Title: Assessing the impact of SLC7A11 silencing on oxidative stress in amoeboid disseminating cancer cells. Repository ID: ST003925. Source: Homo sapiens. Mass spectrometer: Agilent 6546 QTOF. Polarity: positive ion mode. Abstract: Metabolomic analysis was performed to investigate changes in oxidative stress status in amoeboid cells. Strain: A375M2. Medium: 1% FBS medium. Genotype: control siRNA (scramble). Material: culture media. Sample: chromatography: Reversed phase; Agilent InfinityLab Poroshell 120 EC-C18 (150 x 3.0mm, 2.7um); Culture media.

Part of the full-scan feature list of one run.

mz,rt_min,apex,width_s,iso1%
423.005,6.04,2.1e4,8,16
236.997,6.04,2.1e4,12,11
604.885,6.04,8.0e3,13,-
434.941,6.04,7.0e3,12,-
201.095,6.04,6.3e3,8,-
444.889,6.06,1.4e4,13,-
390.965,6.06,1.3e4,10,28
124.990,6.06,9.6e3,13,-
598.968,6.06,8.7e3,8,-
412.954,6.06,6.6e3,9,-
173.091,6.06,6.5e3,9,-
620.949,6.06,6.2e3,9,-
176.970,6.08,4.3e4,40,-
428.923,6.08,2.0e4,13,14
111.007,6.08,1.5e4,9,-
582.905,6.08,1.1e4,10,-
230.980,6.08,1.1e4,10,-
139.002,6.08,9.7e3,10,-
129.101,6.09,2.2e4,48,-
312.081,6.09,8.5e3,11,-
172.115,6.09,6.9e3,51,-
450.906,6.09,6.7e3,14,-
260.195,6.14,1.8e4,44,19
588.823,6.18,1.0e4,92,-
922.003,6.19,7.7e3,15,-
332.942,6.21,1.3e4,13,-
354.924,6.21,8.6e3,13,-
370.890,6.21,7.0e3,15,-
110.974,6.24,1.5e4,26,-
138.969,6.24,7.2e3,12,-
288.073,6.26,6.5e3,14,-
156.980,6.29,1.2e4,14,-
208.066,6.31,1.7e4,42,-
286.021,6.31,1.2e4,13,-
456.825,6.31,7.0e3,36,-
327.981,6.33,8.3e3,18,-
198.023,6.34,6.6e3,20,-
497.034,6.38,9.1e3,14,-
440.859,6.38,8.7e3,37,-
381.905,6.38,7.3e3,18,-
343.959,6.39,3.0e4,19,-
140.001,6.39,1.7e4,13,-
242.915,6.39,1.5e4,61,-
473.000,6.39,1.4e4,10,23
461.093,6.39,1.1e4,15,24
164.919,6.39,6.9e3,15,-
428.131,6.41,1.9e4,11,22
430.183,6.41,1.8e4,13,27
475.053,6.41,1.6e4,14,21
297.037,6.41,1.5e4,11,-
121.990,6.41,1.5e4,15,-
115.074,6.41,1.2e4,30,-
122.070,6.41,1.1e4,28,-
426.080,6.41,1.0e4,8,24
214.001,6.41,8.8e3,17,-
412.153,6.41,8.1e3,9,32
414.206,6.41,7.0e3,14,36
152.031,6.43,2.9e4,14,-
167.996,6.43,1.9e4,17,-
174.013,6.43,1.7e4,12,-
475.052,6.43,1.5e4,17,23
365.940,6.43,1.2e4,17,-
317.089,6.43,1.1e4,30,-
423.133,6.43,1.1e4,12,37
494.981,6.43,9.3e3,10,-
519.922,6.43,6.9e3,19,-
343.043,6.43,6.3e3,9,-
439.111,6.44,2.1e4,13,20
210.104,6.44,1.2e4,16,-
299.090,6.46,2.3e4,13,-
278.081,6.46,6.3e3,28,-
286.174,6.48,1.4e4,15,25
182.099,6.49,2.8e4,35,-
683.975,6.51,1.3e4,31,-
330.033,6.51,1.0e4,32,-
228.104,6.53,8.9e3,30,-
727.938,6.53,6.3e3,29,-
319.138,6.54,6.2e3,11,-
408.036,6.56,6.8e3,21,-
154.083,6.58,1.6e4,31,-
514.028,6.58,1.2e4,27,-
470.055,6.58,1.2e4,30,-
157.068,6.59,1.5e4,39,-
529.995,6.59,1.1e4,29,-
582.187,6.59,8.1e3,19,-
139.086,6.59,7.7e3,26,-
499.086,6.59,7.0e3,17,-
352.015,6.59,6.4e3,32,29
277.078,6.61,4.0e4,27,-
441.163,6.61,2.5e4,22,-
249.083,6.61,1.4e4,28,-
176.065,6.61,1.2e4,29,-
487.035,6.61,9.6e3,29,36
250.102,6.61,7.1e3,21,-
699.941,6.61,6.7e3,22,-
470.068,6.61,6.5e3,16,-
508.013,6.63,3.4e4,29,18
216.053,6.63,1.4e4,20,-
705.957,6.63,1.0e4,27,-
477.104,6.63,8.3e3,20,-
